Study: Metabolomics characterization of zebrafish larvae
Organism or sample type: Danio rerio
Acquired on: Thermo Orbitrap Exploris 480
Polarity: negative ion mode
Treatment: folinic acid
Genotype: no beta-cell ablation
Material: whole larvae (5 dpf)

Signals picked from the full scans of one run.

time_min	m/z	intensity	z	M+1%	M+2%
6.31	227.168	7.7e4	-	-	-
6.33	134.049	2.1e5	-	-	-
6.33	256.109	1.8e5	-	-	-
6.33	292.130	1.3e5	-	-	-
6.33	286.177	9.6e4	-	-	-
6.33	125.900	9.0e4	-	-	-
6.33	164.012	8.4e4	-	-	-
6.33	270.125	6.2e4	-	-	-
6.33	494.255	5.9e4	-	-	-
6.33	185.994	5.9e4	-	-	-
6.34	178.053	6.1e5	-	-	-
6.34	210.104	3.2e5	-	-	-
6.34	405.104	3.1e5	1	21	-
6.34	242.034	2.9e5	-	-	-
6.34	96.970	2.6e5	-	-	-
6.34	728.895	2.2e5	2	71	-
6.34	344.040	1.3e5	-	-	-
6.34	253.110	1.2e5	-	-	-
6.34	304.034	1.2e5	-	-	-
6.34	227.961	1.2e5	-	-	-
6.34	290.115	1.1e5	-	-	-
6.34	195.061	1.0e5	-	-	-
6.34	326.209	1.0e5	-	-	-
6.34	173.005	9.6e4	-	-	-
6.34	272.057	9.5e4	-	-	-
6.34	132.030	9.1e4	-	-	-
6.34	160.043	7.4e4	-	-	-
6.34	200.024	7.4e4	-	-	-
6.34	108.029	7.0e4	-	-	-
6.34	177.050	7.0e4	-	-	-
6.35	99.009	2.6e5	-	-	-
6.35	229.083	2.0e5	-	-	-
6.35	308.138	1.7e5	-	-	-
6.35	388.091	1.0e5	-	-	-
6.35	158.939	6.3e4	-	-	-
6.35	310.135	6.1e4	-	-	-
6.36	287.052	1.4e5	-	-	-
6.36	737.899	7.9e4	2	87	-
6.36	841.535	5.8e4	-	-	-
6.37	203.056	6.2e5	1	11	-
6.37	247.094	3.9e5	1	11	15
6.37	252.074	3.5e5	-	-	-
6.37	373.078	3.5e5	1	21	-
6.37	387.134	2.8e5	-	-	-
6.37	119.026	2.1e5	-	-	-
6.37	887.449	2.1e5	2	75	-
6.37	206.094	2.0e5	-	-	-
6.37	254.991	1.9e5	-	-	-
6.37	401.183	1.2e5	-	-	-
6.38	136.892	3.4e5	-	-	-
6.38	169.834	1.8e5	-	-	-
6.38	278.115	1.0e5	-	-	-
6.38	130.957	8.6e4	-	-	-
6.38	423.111	8.5e4	-	-	-
6.38	229.997	8.4e4	-	-	-
6.38	197.003	8.2e4	-	-	-
6.38	153.869	8.2e4	-	-	-
6.38	256.988	7.9e4	-	-	-
6.38	171.831	7.7e4	-	-	-
6.38	155.866	7.3e4	-	-	-
6.38	270.040	6.5e4	-	-	-
6.38	137.892	5.5e4	-	-	-
6.39	441.081	3.9e5	1	25	41
6.39	271.023	1.6e5	-	-	-
6.39	178.991	1.5e5	-	-	-
6.39	167.837	1.4e5	-	-	-
6.39	135.895	1.1e5	-	-	-
6.39	273.020	5.7e4	-	-	-
6.40	103.022	2.6e5	-	-	-
6.40	123.037	2.4e5	-	-	-
6.40	95.025	2.2e5	-	-	-
6.40	736.891	6.9e4	2	53	-
6.42	305.081	2.8e5	1	15	-
6.42	75.036	6.6e4	-	-	-
6.42	180.989	6.1e4	-	-	-
6.43	288.120	6.6e4	-	-	-
6.44	231.135	4.0e5	-	-	-
6.44	123.037	2.8e5	-	-	-
6.44	161.046	2.5e5	-	-	-
6.44	325.060	2.1e5	-	-	-
6.44	240.993	1.6e5	-	-	-
6.44	339.075	1.2e5	-	-	-
6.44	283.069	7.0e4	-	-	-
6.44	235.109	7.0e4	-	-	-
6.44	224.999	6.5e4	-	-	-
6.44	341.054	6.5e4	-	-	-
6.44	527.144	6.4e4	-	-	-
6.44	203.036	6.2e4	-	-	-
6.45	201.125	4.4e5	1	12	-
6.45	119.026	3.5e5	-	-	-
6.45	103.022	3.4e5	-	-	-
6.45	221.958	8.8e4	-	-	-
6.45	264.051	8.8e4	-	-	-
6.45	304.138	6.9e4	-	-	-
6.46	265.055	5.4e5	-	-	-
6.46	203.067	3.8e5	1	13	-
6.46	280.085	2.3e5	-	-	-
6.46	189.020	1.5e5	-	-	-
6.46	173.057	9.6e4	-	-	-
6.46	194.906	7.6e4	-	-	-
6.46	287.037	6.7e4	-	-	-
6.47	268.077	1.8e5	-	-	-
6.47	319.097	1.4e5	1	17	-
6.47	223.028	1.1e5	-	-	-
6.47	281.029	7.5e4	-	-	-
6.47	757.915	7.4e4	-	-	-
6.47	239.044	7.3e4	-	-	-
6.47	219.955	5.7e4	-	-	-
6.48	121.028	1.5e5	-	-	-
6.49	250.058	5.5e5	-	-	-
6.49	89.024	5.1e5	-	-	-
6.49	132.868	1.8e5	-	-	-
6.49	223.002	1.4e5	-	-	-
6.49	134.865	1.2e5	-	-	-
6.49	218.068	6.1e4	-	-	-
6.49	136.863	5.6e4	-	-	-
6.51	276.078	4.3e5	1	5	-
6.51	281.095	3.8e5	-	-	-
6.51	346.089	3.5e5	1	14	-
6.51	300.135	1.9e5	-	-	-
6.51	271.087	9.4e4	-	-	-
6.51	389.113	5.5e4	-	-	-
6.53	175.014	7.4e4	-	-	-
6.54	76.040	5.4e5	-	-	-
6.54	244.130	9.2e4	-	-	-
6.54	286.087	8.2e4	-	-	-
6.55	142.999	3.9e5	-	-	-
6.55	187.072	3.0e5	-	-	-
6.55	196.090	2.0e5	-	-	-
6.55	271.106	1.7e5	-	-	-
6.55	103.015	1.3e5	-	-	-
6.56	93.009	5.2e5	-	-	-
6.56	160.044	1.0e5	-	-	-
6.56	218.030	9.4e4	-	-	-
6.56	216.015	7.4e4	-	-	-
6.56	294.064	7.4e4	-	-	-
6.57	295.049	2.8e5	1	10	-
6.57	226.012	2.6e5	-	-	-
6.57	133.016	2.6e5	-	-	-
6.57	274.950	2.2e5	-	-	-
6.57	151.040	1.4e5	-	-	-
6.57	125.900	1.2e5	-	-	-
6.57	228.009	1.1e5	-	-	-
6.59	290.945	4.1e5	1	15	-
6.59	123.902	2.6e5	-	-	-
6.59	254.015	1.9e5	-	-	-
6.59	258.071	1.2e5	-	-	-
6.59	217.119	1.2e5	-	-	-
6.59	211.002	9.5e4	-	-	-
6.59	351.057	9.0e4	-	-	-
6.59	236.005	8.5e4	-	-	-
6.59	312.076	6.2e4	-	-	-
6.60	387.113	4.7e5	1	22	-
6.60	115.004	3.3e5	-	-	-
6.60	355.162	2.9e5	1	18	-
6.60	376.122	1.8e5	-	-	-
6.60	758.208	7.1e4	-	-	-
6.60	326.054	6.6e4	-	-	-
6.60	392.183	6.3e4	-	-	-
6.60	359.043	6.1e4	-	-	-
6.61	502.157	5.7e5	1	22	5
6.61	152.123	1.2e5	-	-	-
6.61	112.988	1.0e5	-	-	-
6.61	312.057	7.0e4	-	-	-
6.61	190.036	5.5e4	-	-	-
6.62	89.024	4.2e5	-	-	-
6.62	112.986	3.1e5	-	-	-
6.62	233.093	1.7e5	1	15	-
6.62	188.972	8.9e4	-	-	-
6.62	367.052	6.9e4	-	-	-
6.62	242.991	5.5e4	-	-	-
6.63	88.004	4.3e5	-	-	-
6.63	169.995	9.5e4	-	-	-
6.65	210.088	2.7e5	-	-	-
6.65	271.070	1.6e5	1	14	-
6.65	304.034	9.6e4	-	-	-
6.65	819.384	8.4e4	3	147	-
6.65	238.084	7.1e4	-	-	-
6.66	139.026	3.4e5	-	-	-
6.66	273.109	2.8e5	1	17	-
6.66	299.071	2.2e5	1	33	-
6.66	358.119	1.4e5	1	17	-
6.66	407.172	1.2e5	1	27	-
6.66	204.080	1.2e5	-	-	-
6.66	357.082	9.4e4	-	-	-
6.66	441.100	8.1e4	-	-	-
6.66	285.086	8.0e4	-	-	-
6.66	429.155	7.0e4	-	-	-
6.66	231.078	5.9e4	-	-	-
6.68	127.001	2.0e5	-	-	-
6.68	183.029	9.1e4	-	-	-
6.68	419.118	9.1e4	-	-	-
6.68	154.026	8.9e4	-	-	-
6.68	96.020	8.0e4	-	-	-
6.68	216.114	7.3e4	-	-	-
6.69	473.165	3.5e5	1	23	-
6.69	415.123	2.2e5	1	19	-
6.69	164.061	1.5e5	-	-	-
6.69	237.076	1.4e5	-	-	-
6.69	462.151	1.1e5	-	-	-
